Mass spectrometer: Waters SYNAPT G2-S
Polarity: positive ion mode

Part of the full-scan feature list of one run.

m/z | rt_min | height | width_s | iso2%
125.106 | 12.46 | 2.5e2 | 2 | -
308.701 | 12.46 | 2.2e2 | 3 | -
493.272 | 12.46 | 2.8e2 | 7 | -
347.157 | 12.46 | 2.5e2 | 3 | -
147.008 | 12.46 | 2.9e2 | 2 | -
493.279 | 12.46 | 2.1e2 | 2 | -
503.268 | 12.47 | 4.0e2 | 3 | -
634.304 | 12.47 | 3.9e2 | 2 | -
221.026 | 12.47 | 2.1e2 | 3 | -
325.150 | 12.48 | 3.3e2 | 1 | -
449.252 | 12.48 | 2.2e2 | 1 | -
432.195 | 12.48 | 3.4e2 | 11 | -
493.265 | 12.49 | 2.3e2 | 3 | -
489.250 | 12.49 | 3.2e2 | 2 | -
292.131 | 12.49 | 3.9e2 | 9 | -
463.241 | 12.50 | 3.2e2 | 3 | -
296.085 | 12.50 | 3.2e2 | 1 | -
449.246 | 12.50 | 3.0e2 | 2 | -
489.254 | 12.50 | 2.3e2 | 2 | -
503.276 | 12.50 | 2.9e2 | 2 | -
147.007 | 12.50 | 2.6e2 | 2 | -
447.267 | 12.51 | 2.3e2 | 2 | -
175.622 | 12.51 | 2.1e2 | 3 | -
170.126 | 12.51 | 3.0e2 | 6 | -
521.192 | 12.51 | 2.2e2 | 1 | -
205.157 | 12.51 | 2.7e2 | 3 | -
301.671 | 12.52 | 2.4e2 | 2 | -
444.242 | 12.54 | 3.0e2 | 6 | -
268.172 | 12.54 | 2.2e2 | 2 | -
98.974 | 12.55 | 2.8e2 | 3 | -
521.187 | 12.55 | 2.1e2 | 2 | -
274.677 | 12.55 | 3.8e2 | 1 | -
489.252 | 12.55 | 3.4e2 | 1 | -
513.300 | 12.55 | 2.9e2 | 3 | -
147.008 | 12.55 | 2.8e2 | 1 | -
347.155 | 12.56 | 2.8e2 | 4 | -
449.240 | 12.56 | 2.5e2 | 7 | -
268.174 | 12.56 | 2.9e2 | 4 | -
490.251 | 12.56 | 2.2e2 | 4 | -
333.139 | 12.56 | 2.0e2 | 3 | -
59.059 | 12.59 | 2.0e2 | 5 | -
171.145 | 12.60 | 2.1e2 | 1 | -
296.087 | 12.60 | 2.0e2 | 4 | -
576.317 | 12.61 | 2.9e2 | 2 | -
271.198 | 12.61 | 2.2e2 | 1 | -
464.239 | 12.61 | 2.2e2 | 1 | -
268.171 | 12.61 | 2.5e2 | 1 | -
331.211 | 12.62 | 2.7e2 | 1 | -
387.185 | 12.62 | 2.6e2 | 1 | -
271.195 | 12.62 | 2.6e2 | 1 | -
503.263 | 12.63 | 2.3e2 | 3 | -
579.244 | 12.63 | 2.1e2 | 2 | -
268.175 | 12.63 | 2.1e2 | 1 | -
504.267 | 12.63 | 2.0e2 | 2 | -
129.100 | 12.63 | 2.4e2 | 2 | -
493.276 | 12.63 | 2.5e2 | 3 | -
216.064 | 12.64 | 3.1e2 | 2 | -
513.296 | 12.64 | 2.2e2 | 2 | -
258.109 | 12.64 | 4.1e2 | 1 | -
359.153 | 12.64 | 3.6e2 | 2 | -
432.243 | 12.65 | 3.2e2 | 1 | -
59.060 | 12.65 | 3.0e2 | 2 | -
444.246 | 12.65 | 2.9e2 | 2 | -
635.310 | 12.65 | 2.1e2 | 2 | -
529.295 | 12.65 | 4.3e2 | 4 | -
111.090 | 12.65 | 3.1e2 | 2 | -
558.308 | 12.65 | 2.9e2 | 2 | -
576.324 | 12.65 | 2.4e2 | 1 | -
325.150 | 12.65 | 2.2e2 | 2 | -
147.008 | 12.66 | 3.6e2 | 3 | -
258.107 | 12.67 | 2.4e2 | 1 | -
189.053 | 12.67 | 2.3e2 | 2 | -
170.127 | 12.68 | 3.6e2 | 4 | -
268.174 | 12.68 | 2.5e2 | 1 | -
387.187 | 12.69 | 2.9e2 | 3 | -
325.151 | 12.69 | 2.2e2 | 2 | -
308.702 | 12.69 | 2.2e2 | 2 | -
274.675 | 12.69 | 3.2e2 | 2 | -
503.281 | 12.69 | 2.4e2 | 2 | -
513.300 | 12.70 | 3.5e2 | 5 | -
331.708 | 12.70 | 3.4e2 | 6 | -
292.130 | 12.70 | 3.2e2 | 2 | -
426.125 | 12.70 | 2.8e2 | 4 | -
576.317 | 12.70 | 2.6e2 | 4 | -
493.262 | 12.70 | 2.3e2 | 4 | -
449.239 | 12.70 | 2.2e2 | 2 | -
310.203 | 12.71 | 2.1e2 | 3 | -
652.311 | 12.72 | 2.5e2 | 1 | -
419.219 | 12.72 | 2.1e2 | 2 | -
359.158 | 12.72 | 3.6e2 | 4 | -
433.226 | 12.72 | 2.6e2 | 2 | -
493.269 | 12.73 | 3.0e2 | 8 | -
59.060 | 12.73 | 2.8e2 | 5 | -
449.249 | 12.73 | 2.5e2 | 1 | -
296.086 | 12.73 | 2.5e2 | 11 | -
170.124 | 12.73 | 3.4e2 | 2 | -
558.316 | 12.73 | 2.9e2 | 2 | -
579.240 | 12.73 | 2.2e2 | 2 | -
256.097 | 12.73 | 2.2e2 | 2 | -
478.255 | 12.73 | 2.2e2 | 5 | -
571.302 | 12.74 | 3.7e2 | 2 | -
308.699 | 12.74 | 3.5e2 | 1 | -
426.123 | 12.74 | 2.6e2 | 2 | -
521.183 | 12.74 | 2.1e2 | 1 | -
170.124 | 12.75 | 2.4e2 | 1 | -
503.268 | 12.75 | 3.7e2 | 2 | -
268.174 | 12.75 | 3.2e2 | 3 | -
652.316 | 12.75 | 2.5e2 | 4 | -
229.046 | 12.75 | 2.3e2 | 3 | -
205.158 | 12.75 | 2.5e2 | 3 | -
298.102 | 12.76 | 3.7e2 | 5 | -
529.298 | 12.76 | 2.7e2 | 1 | -
558.307 | 12.76 | 3.5e2 | 3 | -
125.105 | 12.76 | 2.7e2 | 1 | -
449.241 | 12.78 | 3.0e2 | 3 | -
503.278 | 12.80 | 3.2e2 | 3 | -
464.238 | 12.81 | 3.1e2 | 4 | -
325.151 | 12.81 | 2.7e2 | 4 | -
216.066 | 12.81 | 2.3e2 | 3 | -
432.196 | 12.81 | 3.9e2 | 3 | -
59.060 | 12.82 | 3.6e2 | 3 | -
514.285 | 12.82 | 3.4e2 | 2 | -
433.228 | 12.83 | 4.1e2 | 1 | -
221.025 | 12.83 | 2.4e2 | 7 | -
298.102 | 12.83 | 3.9e2 | 6 | -
274.675 | 12.83 | 2.8e2 | 2 | -
308.702 | 12.84 | 3.4e2 | 1 | -
432.243 | 12.84 | 2.8e2 | 1 | -
513.304 | 12.84 | 2.3e2 | 2 | -
326.209 | 12.84 | 2.2e2 | 2 | -
571.310 | 12.84 | 2.1e2 | 4 | -
478.249 | 12.84 | 2.5e2 | 2 | -
216.064 | 12.85 | 2.5e2 | 6 | -
387.187 | 12.85 | 3.1e2 | 5 | -
559.313 | 12.85 | 2.3e2 | 1 | -
170.125 | 12.85 | 3.0e2 | 2 | -
360.188 | 12.85 | 2.3e2 | 2 | -
634.309 | 12.86 | 3.5e2 | 1 | -
171.109 | 12.86 | 2.2e2 | 3 | -
383.152 | 12.86 | 2.1e2 | 1 | -
359.156 | 12.86 | 2.3e2 | 3 | -
503.276 | 12.87 | 2.1e2 | 2 | -
493.270 | 12.87 | 3.5e2 | 4 | -
514.277 | 12.87 | 3.2e2 | 1 | -
274.675 | 12.87 | 3.0e2 | 1 | -
449.258 | 12.88 | 2.2e2 | 1 | -
449.243 | 12.88 | 3.8e2 | 2 | -
111.090 | 12.89 | 3.0e2 | 1 | -
635.306 | 12.89 | 2.1e2 | 3 | -
238.640 | 12.89 | 3.2e2 | 2 | -
444.242 | 12.89 | 4.0e2 | 4 | -
238.636 | 12.89 | 2.4e2 | 2 | -
571.302 | 12.89 | 2.6e2 | 1 | -
691.330 | 12.89 | 2.3e2 | 1 | -
504.269 | 12.90 | 2.0e2 | 3 | -
576.318 | 12.90 | 4.1e2 | 1 | -
432.198 | 12.90 | 3.3e2 | 4 | -
433.225 | 12.90 | 2.8e2 | 2 | -
301.670 | 12.90 | 2.5e2 | 1 | -
449.252 | 12.91 | 3.3e2 | 1 | -
579.235 | 12.91 | 2.8e2 | 1 | -
493.275 | 12.92 | 2.3e2 | 2 | -
489.258 | 12.93 | 3.4e2 | 4 | -
503.269 | 12.93 | 4.2e2 | 5 | -
490.253 | 12.94 | 2.1e2 | 1 | -
463.241 | 12.94 | 3.6e2 | 2 | -
445.243 | 12.94 | 2.1e2 | 3 | -
529.292 | 12.95 | 4.0e2 | 2 | -
576.322 | 12.95 | 3.5e2 | 4 | -
359.156 | 12.95 | 3.1e2 | 3 | -
342.718 | 12.95 | 2.2e2 | 1 | -
216.065 | 12.95 | 3.5e2 | 1 | -
98.974 | 12.95 | 2.4e2 | 3 | -
521.187 | 12.95 | 2.1e2 | 6 | -
296.085 | 12.96 | 2.6e2 | 1 | -
493.260 | 12.96 | 2.3e2 | 1 | -
449.238 | 12.96 | 2.2e2 | 1 | -
324.199 | 12.96 | 2.2e2 | 6 | -
432.243 | 12.96 | 2.2e2 | 2 | -
194.113 | 12.96 | 2.2e2 | 1 | -
493.271 | 12.97 | 4.3e2 | 4 | -
558.309 | 12.97 | 4.1e2 | 6 | -
292.134 | 12.97 | 4.1e2 | 1 | -
464.237 | 12.97 | 3.1e2 | 2 | -
448.255 | 12.97 | 2.9e2 | 1 | -
256.093 | 12.97 | 2.5e2 | 2 | -
514.285 | 12.98 | 3.3e2 | 1 | -
238.638 | 12.98 | 3.2e2 | 1 | -
461.218 | 12.98 | 2.4e2 | 2 | -
449.243 | 12.98 | 3.7e2 | 2 | -
274.676 | 12.98 | 2.8e2 | 1 | -
331.709 | 12.99 | 4.0e2 | 2 | -
147.008 | 12.99 | 2.7e2 | 4 | -
170.123 | 13.00 | 2.5e2 | 3 | -
577.320 | 13.00 | 2.4e2 | 2 | -
449.249 | 13.03 | 2.9e2 | 5 | -
325.151 | 13.03 | 2.3e2 | 6 | -
387.187 | 13.03 | 4.1e2 | 4 | -
268.175 | 13.03 | 3.2e2 | 1 | -
571.299 | 13.03 | 2.4e2 | 3 | -
